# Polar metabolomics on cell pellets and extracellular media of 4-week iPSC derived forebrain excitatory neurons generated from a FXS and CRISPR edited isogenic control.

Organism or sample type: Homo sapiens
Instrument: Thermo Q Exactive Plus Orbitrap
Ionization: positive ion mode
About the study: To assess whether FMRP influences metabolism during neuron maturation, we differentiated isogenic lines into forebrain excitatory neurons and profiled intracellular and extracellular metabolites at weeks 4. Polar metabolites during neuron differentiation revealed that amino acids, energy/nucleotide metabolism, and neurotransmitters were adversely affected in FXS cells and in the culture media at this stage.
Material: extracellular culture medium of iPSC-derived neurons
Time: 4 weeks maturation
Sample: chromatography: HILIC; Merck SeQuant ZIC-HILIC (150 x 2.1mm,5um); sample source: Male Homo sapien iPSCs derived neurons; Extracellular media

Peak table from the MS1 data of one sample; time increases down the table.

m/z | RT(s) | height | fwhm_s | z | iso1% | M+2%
149.096 | 734 | 3.1e4 | 6 | - | - | -
163.033 | 735 | 8.9e4 | 87 | - | - | -
186.961 | 735 | 7.8e4 | 100 | - | - | -
241.180 | 735 | 5.3e4 | 32 | - | - | -
160.116 | 735 | 4.7e4 | 14 | - | - | -
183.113 | 735 | 3.9e4 | 35 | - | - | -
187.144 | 735 | 3.8e4 | 12 | - | - | -
140.959 | 735 | 3.7e4 | 13 | - | - | -
112.040 | 735 | 3.2e4 | 10 | - | - | -
120.102 | 735 | 3.1e4 | 19 | - | - | -
126.103 | 737 | 6.6e4 | 55 | - | - | -
150.066 | 737 | 5.3e4 | 91 | - | - | -
115.076 | 737 | 4.3e4 | 16 | - | - | -
167.118 | 737 | 4.2e4 | 46 | - | - | -
192.138 | 737 | 3.8e4 | 10 | - | - | -
366.109 | 737 | 2.9e4 | 6 | - | - | -
162.929 | 738 | 6.2e4 | 80 | - | - | -
374.903 | 738 | 5.7e4 | 43 | - | - | -
137.107 | 738 | 3.8e4 | 20 | - | - | -
170.081 | 738 | 3.7e4 | 51 | - | - | -
162.113 | 738 | 3.5e4 | 12 | - | - | -
297.960 | 740 | 4.8e4 | 48 | - | - | -
182.118 | 740 | 4.5e4 | 13 | - | - | -
176.093 | 740 | 3.7e4 | 33 | - | - | -
216.123 | 741 | 4.1e4 | 43 | - | - | -
180.138 | 741 | 3.5e4 | 16 | - | - | -
198.128 | 741 | 3.3e4 | 17 | - | - | -
141.077 | 743 | 4.6e4 | 73 | - | - | -
113.046 | 743 | 4.3e4 | 32 | - | - | -
388.181 | 743 | 4.0e4 | 14 | - | - | -
333.018 | 743 | 3.0e4 | 6 | - | - | -
178.098 | 744 | 6.2e4 | 282 | - | - | -
123.081 | 744 | 5.2e4 | 45 | - | - | -
107.071 | 744 | 4.0e4 | 79 | - | - | -
192.175 | 744 | 3.5e4 | 10 | - | - | -
139.062 | 745 | 4.1e4 | 12 | - | - | -
184.108 | 745 | 4.1e4 | 30 | - | - | -
146.165 | 747 | 5.5e5 | 27 | - | - | -
266.079 | 747 | 1.2e5 | 37 | - | - | -
267.059 | 747 | 9.3e4 | 16 | - | - | -
130.080 | 747 | 8.0e4 | 11 | - | - | -
389.013 | 747 | 5.2e4 | 27 | 3 | 100 | -
126.075 | 747 | 4.8e4 | 33 | - | - | -
213.094 | 747 | 4.7e4 | 24 | - | - | -
135.117 | 747 | 3.6e4 | 13 | - | - | -
365.105 | 748 | 2.5e5 | 35 | - | - | -
244.098 | 748 | 2.2e5 | 114 | - | - | -
311.035 | 748 | 1.8e5 | 29 | - | - | -
265.139 | 748 | 1.7e5 | 24 | - | - | -
385.028 | 748 | 6.1e4 | 26 | - | - | -
108.045 | 748 | 5.1e4 | 71 | - | - | -
181.097 | 748 | 4.8e4 | 116 | - | - | -
121.084 | 748 | 4.7e4 | 22 | - | - | -
182.024 | 748 | 4.4e4 | 19 | - | - | -
246.181 | 748 | 4.3e4 | 9 | - | - | -
161.082 | 748 | 4.2e4 | 56 | - | - | -
173.129 | 750 | 1.7e5 | 20 | - | - | -
315.200 | 750 | 9.3e4 | 13 | - | - | -
85.065 | 750 | 7.1e4 | 19 | - | - | -
225.052 | 750 | 7.0e4 | 35 | - | - | -
159.100 | 750 | 5.5e4 | 134 | - | - | -
87.045 | 750 | 4.0e4 | 10 | - | - | -
127.062 | 750 | 4.0e4 | 48 | - | - | -
146.165 | 751 | 5.6e5 | 24 | 1 | 7 | -
185.069 | 751 | 1.9e5 | 14 | - | - | -
207.051 | 751 | 1.7e5 | 23 | - | - | -
377.162 | 751 | 1.2e5 | 23 | - | - | -
235.080 | 751 | 7.1e4 | 32 | - | - | -
101.035 | 751 | 5.5e4 | 58 | - | - | -
181.122 | 751 | 4.9e4 | 42 | - | - | -
72.083 | 751 | 4.4e4 | 10 | - | - | -
161.092 | 751 | 3.8e4 | 14 | - | - | -
168.066 | 751 | 3.5e4 | 11 | - | - | -
368.221 | 753 | 5.7e5 | 19 | 1 | 20 | -
153.133 | 753 | 4.4e5 | 17 | - | - | -
101.108 | 753 | 1.6e5 | 23 | - | - | -
527.252 | 753 | 1.4e5 | 16 | - | - | -
293.218 | 753 | 1.4e5 | 13 | - | - | -
289.053 | 753 | 1.2e5 | 23 | - | - | -
353.147 | 753 | 1.2e5 | 17 | - | - | -
505.257 | 753 | 1.1e5 | 16 | - | - | -
331.165 | 753 | 1.1e5 | 16 | - | - | -
363.046 | 753 | 6.9e4 | 26 | - | - | -
381.079 | 753 | 5.7e4 | 22 | - | - | -
106.066 | 753 | 5.5e4 | 19 | - | - | -
461.293 | 753 | 5.1e4 | 9 | - | - | -
173.117 | 753 | 4.8e4 | 14 | - | - | -
601.286 | 753 | 3.7e4 | 10 | - | - | -
359.164 | 754 | 4.9e5 | 20 | 1 | 17 | -
315.188 | 754 | 4.2e5 | 17 | 1 | 23 | -
337.170 | 754 | 3.3e5 | 19 | 1 | 26 | -
136.107 | 754 | 2.7e5 | 17 | - | - | -
251.135 | 754 | 2.6e5 | 29 | - | - | -
112.076 | 754 | 2.3e5 | 22 | - | - | -
413.164 | 754 | 1.4e5 | 19 | - | - | -
89.098 | 754 | 1.3e5 | 16 | - | - | -
226.086 | 754 | 1.3e5 | 27 | - | - | -
212.106 | 754 | 8.6e4 | 20 | - | - | -
483.275 | 754 | 7.4e4 | 14 | - | - | -
402.165 | 754 | 6.3e4 | 23 | - | - | -
545.249 | 754 | 5.7e4 | 17 | - | - | -
284.961 | 754 | 4.6e4 | 49 | - | - | -
112.089 | 754 | 3.5e4 | 11 | - | - | -
130.091 | 755 | 1.7e5 | 13 | - | - | -
582.273 | 755 | 1.2e5 | 32 | - | - | -
479.123 | 755 | 7.8e4 | 20 | - | - | -
337.181 | 755 | 7.3e4 | 16 | - | - | -
214.099 | 755 | 6.0e4 | 76 | - | - | -
367.031 | 755 | 5.4e4 | 19 | - | - | -
150.027 | 755 | 4.5e4 | 32 | - | - | -
133.101 | 755 | 4.1e4 | 14 | - | - | -
128.071 | 757 | 5.9e5 | 45 | 1 | 7 | -
435.147 | 757 | 1.3e5 | 20 | - | - | -
375.138 | 757 | 7.7e4 | 20 | - | - | -
289.041 | 757 | 7.4e4 | 35 | - | - | -
147.096 | 757 | 6.4e4 | 16 | - | - | -
212.084 | 757 | 6.3e4 | 17 | - | - | -
147.126 | 757 | 5.9e4 | 12 | - | - | -
93.045 | 757 | 5.1e4 | 32 | - | - | -
237.196 | 757 | 4.8e4 | 23 | - | - | -
279.101 | 757 | 4.8e4 | 42 | - | - | -
236.073 | 757 | 4.5e4 | 22 | - | - | -
198.149 | 757 | 4.0e4 | 43 | - | - | -
250.051 | 758 | 5.2e5 | 26 | 1 | 12 | 11
267.113 | 758 | 1.3e5 | 30 | - | - | -
247.043 | 758 | 8.1e4 | 29 | - | - | -
457.128 | 758 | 6.6e4 | 19 | - | - | -
263.146 | 758 | 6.4e4 | 63 | - | - | -
165.077 | 758 | 6.2e4 | 22 | - | - | -
253.133 | 758 | 6.1e4 | 16 | - | - | -
113.060 | 758 | 5.9e4 | 89 | - | - | -
84.079 | 758 | 5.7e4 | 11 | - | - | -
185.129 | 758 | 5.6e4 | 22 | - | - | -
393.139 | 758 | 4.7e4 | 23 | - | - | -
122.060 | 758 | 4.3e4 | 12 | - | - | -
75.058 | 758 | 3.5e4 | 13 | - | - | -
210.109 | 760 | 2.6e5 | 29 | - | - | -
600.284 | 760 | 1.5e5 | 27 | - | - | -
211.072 | 760 | 6.0e4 | 29 | - | - | -
284.207 | 760 | 5.2e4 | 6 | - | - | -
231.069 | 761 | 3.4e5 | 35 | - | - | -
209.075 | 761 | 3.3e5 | 32 | - | - | -
82.066 | 761 | 1.2e5 | 82 | - | - | -
260.072 | 761 | 1.1e5 | 30 | - | - | -
399.157 | 761 | 9.4e4 | 24 | - | - | -
168.113 | 761 | 8.2e4 | 62 | - | - | -
223.169 | 761 | 5.8e4 | 49 | - | - | -
135.067 | 761 | 4.6e4 | 19 | - | - | -
98.080 | 761 | 4.5e4 | 17 | - | - | -
383.217 | 761 | 4.1e4 | 23 | - | - | -
271.143 | 763 | 7.0e4 | 26 | - | - | -
75.094 | 763 | 4.5e4 | 45 | - | - | -
208.170 | 763 | 4.3e4 | 27 | - | - | -
249.067 | 764 | 1.9e5 | 33 | - | - | -
250.101 | 764 | 5.1e4 | 23 | - | - | -
327.009 | 764 | 4.2e4 | 27 | - | - | -
311.023 | 764 | 3.6e4 | 7 | - | - | -
200.128 | 766 | 4.2e4 | 32 | - | - | -
315.039 | 767 | 7.2e4 | 35 | - | - | -
210.076 | 767 | 4.0e4 | 30 | - | - | -
111.044 | 767 | 3.5e4 | 9 | - | - | -
373.322 | 767 | 3.5e4 | 10 | - | - | -
297.041 | 768 | 9.4e4 | 36 | - | - | -
193.109 | 768 | 6.6e4 | 228 | - | - | -
226.936 | 768 | 4.9e4 | 17 | - | - | -
180.904 | 768 | 4.7e4 | 13 | - | - | -
115.076 | 768 | 4.4e4 | 23 | - | - | -
160.181 | 768 | 4.1e4 | 13 | - | - | -
280.984 | 768 | 4.0e4 | 6 | - | - | -
194.154 | 770 | 5.0e4 | 6 | - | - | -
242.999 | 770 | 4.3e4 | 7 | - | - | -
158.986 | 770 | 3.4e4 | 9 | - | - | -
167.118 | 771 | 4.8e4 | 22 | - | - | -
197.129 | 771 | 4.5e4 | 13 | - | - | -
241.179 | 771 | 3.8e4 | 9 | - | - | -
89.073 | 771 | 3.5e4 | 10 | - | - | -
280.162 | 773 | 6.4e4 | 69 | - | - | -
206.190 | 773 | 6.4e4 | 101 | - | - | -
186.124 | 773 | 5.4e4 | 29 | - | - | -
113.046 | 773 | 3.6e4 | 6 | - | - | -
149.096 | 773 | 3.4e4 | 17 | - | - | -
175.109 | 774 | 2.9e5 | 29 | - | - | -
203.956 | 774 | 4.3e4 | 19 | - | - | -
188.129 | 776 | 5.1e4 | 23 | - | - | -
198.128 | 776 | 4.3e4 | 22 | - | - | -
166.123 | 776 | 4.0e4 | 29 | - | - | -
232.170 | 776 | 3.7e4 | 12 | - | - | -
140.038 | 776 | 3.7e4 | 10 | - | - | -
74.099 | 777 | 7.6e4 | 23 | - | - | -
186.912 | 777 | 5.5e4 | 14 | - | - | -
97.065 | 777 | 5.5e4 | 14 | - | - | -
205.086 | 777 | 4.5e4 | 27 | - | - | -
309.227 | 777 | 4.0e4 | 13 | - | - | -
453.344 | 777 | 3.9e4 | 9 | - | - | -
71.069 | 778 | 6.5e4 | 130 | - | - | -
212.090 | 778 | 4.9e4 | 16 | - | - | -
180.113 | 778 | 4.3e4 | 35 | - | - | -
185.128 | 778 | 4.1e4 | 9 | - | - | -
97.085 | 780 | 7.5e4 | 55 | - | - | -
155.093 | 780 | 5.2e4 | 37 | - | - | -
272.186 | 780 | 5.0e4 | 42 | - | - | -
313.176 | 780 | 4.6e4 | 12 | - | - | -
139.062 | 780 | 4.2e4 | 13 | - | - | -
235.181 | 780 | 4.1e4 | 27 | - | - | -
181.134 | 780 | 4.0e4 | 13 | - | - | -
212.033 | 780 | 3.7e4 | 7 | - | - | -
122.060 | 780 | 3.6e4 | 13 | - | - | -
130.098 | 781 | 7.2e5 | 27 | - | - | -
396.227 | 781 | 1.9e5 | 26 | - | - | -
180.074 | 781 | 8.6e4 | 17 | - | - | -
295.078 | 781 | 7.3e4 | 22 | - | - | -
259.063 | 781 | 6.9e4 | 20 | - | - | -
326.280 | 781 | 5.5e4 | 16 | - | - | -
391.053 | 781 | 5.3e4 | 19 | - | - | -
201.160 | 781 | 4.9e4 | 17 | - | - | -
159.096 | 781 | 4.9e4 | 20 | - | - | -
137.065 | 781 | 4.4e4 | 30 | - | - | -
183.113 | 781 | 4.0e4 | 45 | - | - | -
313.075 | 781 | 4.0e4 | 16 | - | - | -
173.092 | 781 | 3.9e4 | 10 | - | - | -
349.231 | 783 | 4.7e5 | 14 | 1 | 14 | -
213.075 | 783 | 2.7e5 | 23 | - | - | -
235.057 | 783 | 2.2e5 | 22 | - | - | -
393.194 | 783 | 1.9e5 | 16 | - | - | -
114.103 | 783 | 1.1e5 | 20 | - | - | -
415.176 | 783 | 1.1e5 | 17 | - | - | -
339.042 | 783 | 1.0e5 | 14 | - | - | -
393.182 | 783 | 9.0e4 | 16 | - | - | -
203.121 | 783 | 7.6e4 | 23 | - | - | -
317.047 | 783 | 5.9e4 | 23 | - | - | -
257.039 | 783 | 5.9e4 | 22 | - | - | -
184.133 | 783 | 5.3e4 | 35 | - | - | -
164.070 | 783 | 4.1e4 | 17 | - | - | -
175.111 | 784 | 5.7e5 | 22 | - | - | -
371.212 | 784 | 5.0e5 | 14 | 1 | 14 | -
238.115 | 784 | 3.6e5 | 22 | - | - | -
179.090 | 784 | 2.6e5 | 22 | - | - | -
237.081 | 784 | 2.5e5 | 26 | - | - | -
254.092 | 784 | 1.3e5 | 22 | - | - | -
325.047 | 784 | 1.1e5 | 24 | - | - | -
277.073 | 784 | 9.2e4 | 27 | - | - | -
180.136 | 784 | 8.4e4 | 19 | - | - | -
253.096 | 784 | 5.4e4 | 16 | - | - | -
131.129 | 784 | 4.6e4 | 22 | - | - | -
84.064 | 784 | 4.3e4 | 37 | - | - | -
147.076 | 784 | 4.2e4 | 37 | - | - | -
230.175 | 784 | 3.9e4 | 14 | - | - | -
130.162 | 784 | 3.8e4 | 16 | - | - | -
175.125 | 786 | 4.6e5 | 19 | - | - | -
241.065 | 786 | 1.5e5 | 26 | - | - | -
157.109 | 786 | 1.4e5 | 22 | - | - | -
175.144 | 786 | 1.3e5 | 12 | - | - | -
124.044 | 786 | 1.0e5 | 149 | - | - | -
177.113 | 786 | 7.8e4 | 16 | - | - | -
408.188 | 786 | 6.3e4 | 17 | - | - | -
131.101 | 786 | 6.0e4 | 17 | - | - | -
279.101 | 786 | 4.7e4 | 20 | - | - | -
153.091 | 786 | 4.4e4 | 27 | - | - | -
202.144 | 786 | 4.2e4 | 23 | - | - | -
175.194 | 787 | 1.0e5 | 22 | - | - | -
177.126 | 787 | 9.8e4 | 24 | - | - | -
276.074 | 787 | 8.8e4 | 24 | - | - | -
177.119 | 787 | 8.5e4 | 17 | - | - | -
371.200 | 787 | 7.6e4 | 17 | - | - | -
175.090 | 787 | 6.1e4 | 23 | - | - | -
111.094 | 787 | 4.4e4 | 16 | - | - | -
199.169 | 787 | 4.1e4 | 20 | - | - | -
154.061 | 787 | 4.1e4 | 13 | - | - | -
175.104 | 789 | 1.6e5 | 17 | - | - | -
317.060 | 789 | 1.5e5 | 24 | - | - | -
259.075 | 789 | 1.5e5 | 29 | - | - | -
175.132 | 789 | 1.3e5 | 26 | - | - | -
175.141 | 789 | 8.4e4 | 16 | - | - | -
82.014 | 789 | 7.1e4 | 282 | - | - | -
240.112 | 789 | 6.4e4 | 17 | - | - | -
105.070 | 789 | 4.9e4 | 10 | - | - | -
117.139 | 789 | 4.4e4 | 12 | - | - | -
175.113 | 790 | 5.2e5 | 23 | - | - | -
343.045 | 790 | 6.8e4 | 24 | - | - | -
339.030 | 790 | 4.7e4 | 17 | - | - | -
191.180 | 790 | 4.7e4 | 27 | - | - | -
127.062 | 790 | 4.3e4 | 62 | - | - | -
133.101 | 790 | 4.0e4 | 13 | - | - | -
121.084 | 790 | 3.8e4 | 9 | - | - | -
142.061 | 791 | 5.6e4 | 205 | - | - | -
208.170 | 791 | 5.0e4 | 52 | - | - | -
192.175 | 791 | 4.7e4 | 19 | - | - | -
94.046 | 793 | 5.9e4 | 169 | - | - | -
215.158 | 793 | 5.3e4 | 22 | - | - | -
170.081 | 793 | 3.9e4 | 36 | - | - | -
128.090 | 794 | 6.0e4 | 161 | - | - | -
162.076 | 794 | 5.1e4 | 48 | - | - | -
216.123 | 794 | 5.1e4 | 14 | - | - | -
175.148 | 794 | 4.5e4 | 13 | - | - | -
173.092 | 794 | 3.7e4 | 10 | - | - | -
117.091 | 796 | 4.8e4 | 19 | - | - | -
199.015 | 796 | 3.2e4 | 10 | - | - | -
165.077 | 797 | 6.0e4 | 127 | - | - | -
81.070 | 797 | 5.8e4 | 214 | - | - | -
111.044 | 797 | 4.2e4 | 49 | - | - | -
115.076 | 797 | 4.0e4 | 36 | - | - | -
127.123 | 799 | 4.9e4 | 29 | - | - | -
284.206 | 799 | 4.5e4 | 29 | - | - | -
127.098 | 799 | 4.3e4 | 10 | - | - | -
113.046 | 800 | 4.3e4 | 35 | - | - | -
183.102 | 800 | 4.0e4 | 7 | - | - | -
198.128 | 800 | 3.5e4 | 29 | - | - | -
106.053 | 801 | 4.0e4 | 82 | - | - | -
239.932 | 801 | 3.9e4 | 23 | - | - | -
197.154 | 801 | 3.0e4 | 12 | - | - | -
235.181 | 803 | 4.6e4 | 13 | - | - | -
204.923 | 803 | 4.3e4 | 12 | - | - | -
133.086 | 803 | 3.0e4 | 17 | - | - | -
139.018 | 804 | 7.3e5 | 42 | - | - | -
105.034 | 804 | 4.5e4 | 64 | - | - | -
176.092 | 804 | 4.3e4 | 25 | - | - | -
220.170 | 804 | 3.4e4 | 14 | - | - | -
122.060 | 804 | 3.4e4 | 10 | - | - | -
74.095 | 806 | 6.5e4 | 102 | - | - | -
242.175 | 806 | 2.8e4 | 13 | - | - | -
186.197 | 807 | 5.6e4 | 100 | - | - | -
105.070 | 807 | 4.9e4 | 59 | - | - | -
191.180 | 807 | 4.2e4 | 9 | - | - | -
185.129 | 809 | 5.1e4 | 19 | - | - | -
197.129 | 809 | 5.0e4 | 10 | - | - | -
136.112 | 809 | 4.3e4 | 95 | - | - | -
192.102 | 810 | 4.5e4 | 13 | - | - | -
286.310 | 810 | 4.0e4 | 14 | - | - | -
160.181 | 812 | 4.9e4 | 35 | - | - | -
133.076 | 812 | 4.3e4 | 90 | - | - | -
185.165 | 812 | 4.1e4 | 25 | - | - | -
161.082 | 812 | 4.0e4 | 13 | - | - | -
154.990 | 812 | 3.9e4 | 20 | - | - | -
163.087 | 812 | 3.3e4 | 13 | - | - | -
128.082 | 813 | 1.9e5 | 113 | - | - | -
242.907 | 813 | 6.3e4 | 98 | - | - | -
278.248 | 813 | 6.1e4 | 81 | - | - | -
155.093 | 813 | 4.1e4 | 32 | - | - | -
209.139 | 813 | 4.1e4 | 43 | - | - | -
232.170 | 813 | 3.3e4 | 13 | - | - | -
185.184 | 813 | 3.0e4 | 12 | - | - | -
71.069 | 814 | 5.2e4 | 26 | - | - | -
113.091 | 814 | 4.0e4 | 29 | - | - | -
290.269 | 814 | 3.6e4 | 9 | - | - | -
200.201 | 814 | 3.4e4 | 23 | - | - | -
230.175 | 814 | 3.3e4 | 9 | - | - | -
165.071 | 816 | 7.4e4 | 231 | - | - | -
150.066 | 816 | 6.0e4 | 114 | - | - | -
145.934 | 816 | 5.5e4 | 207 | - | - | -
182.024 | 816 | 4.4e4 | 37 | - | - | -
216.123 | 816 | 4.3e4 | 35 | - | - | -
133.101 | 816 | 3.9e4 | 17 | - | - | -
389.345 | 817 | 5.1e4 | 68 | - | - | -
212.212 | 817 | 4.5e4 | 32 | - | - | -
150.027 | 817 | 4.2e4 | 72 | - | - | -
110.097 | 817 | 3.9e4 | 17 | - | - | -
280.169 | 817 | 3.5e4 | 16 | - | - | -
135.117 | 817 | 3.5e4 | 10 | - | - | -
191.093 | 819 | 5.1e4 | 27 | - | - | -
140.959 | 819 | 4.4e4 | 14 | - | - | -
127.123 | 819 | 4.1e4 | 10 | - | - | -
137.065 | 819 | 3.5e4 | 16 | - | - | -
164.930 | 820 | 2.4e5 | 197 | - | - | -
140.021 | 820 | 4.9e4 | 91 | - | - | -
187.108 | 820 | 4.7e4 | 114 | - | - | -
111.067 | 820 | 3.9e4 | 25 | - | - | -
149.096 | 820 | 3.6e4 | 13 | - | - | -
124.041 | 822 | 2.1e5 | 195 | - | - | -
164.921 | 822 | 4.6e4 | 55 | - | - | -
400.244 | 822 | 4.4e4 | 20 | - | - | -
221.023 | 822 | 3.7e4 | 9 | - | - | -
168.066 | 822 | 3.7e4 | 22 | - | - | -
203.007 | 823 | 1.4e5 | 117 | - | - | -
154.990 | 823 | 4.2e4 | 19 | - | - | -
158.986 | 823 | 3.7e4 | 12 | - | - | -
274.994 | 823 | 3.5e4 | 22 | - | - | -
202.918 | 825 | 6.5e4 | 181 | - | - | -
309.227 | 825 | 5.0e4 | 46 | - | - | -
165.113 | 825 | 4.0e4 | 19 | - | - | -
193.122 | 825 | 3.8e4 | 42 | - | - | -
199.015 | 825 | 3.7e4 | 6 | - | - | -
313.176 | 825 | 3.4e4 | 17 | - | - | -
217.950 | 826 | 6.1e4 | 113 | - | - | -
160.181 | 826 | 4.3e4 | 36 | - | - | -
182.118 | 826 | 4.2e4 | 19 | - | - | -
178.086 | 826 | 3.9e4 | 13 | - | - | -
388.181 | 826 | 3.8e4 | 19 | - | - | -
180.113 | 826 | 3.6e4 | 10 | - | - | -
200.237 | 826 | 3.6e4 | 12 | - | - | -
199.170 | 826 | 3.3e4 | 17 | - | - | -
147.077 | 827 | 3.9e4 | 13 | - | - | -
174.149 | 827 | 3.6e4 | 13 | - | - | -
205.109 | 827 | 3.4e4 | 17 | - | - | -
123.075 | 827 | 2.8e4 | 12 | - | - | -
212.033 | 829 | 5.1e4 | 84 | - | - | -
238.180 | 829 | 4.7e4 | 26 | - | - | -
159.100 | 829 | 3.9e4 | 26 | - | - | -
122.060 | 829 | 3.4e4 | 35 | - | - | -
117.091 | 830 | 4.7e4 | 39 | - | - | -
185.117 | 830 | 4.2e4 | 10 | - | - | -
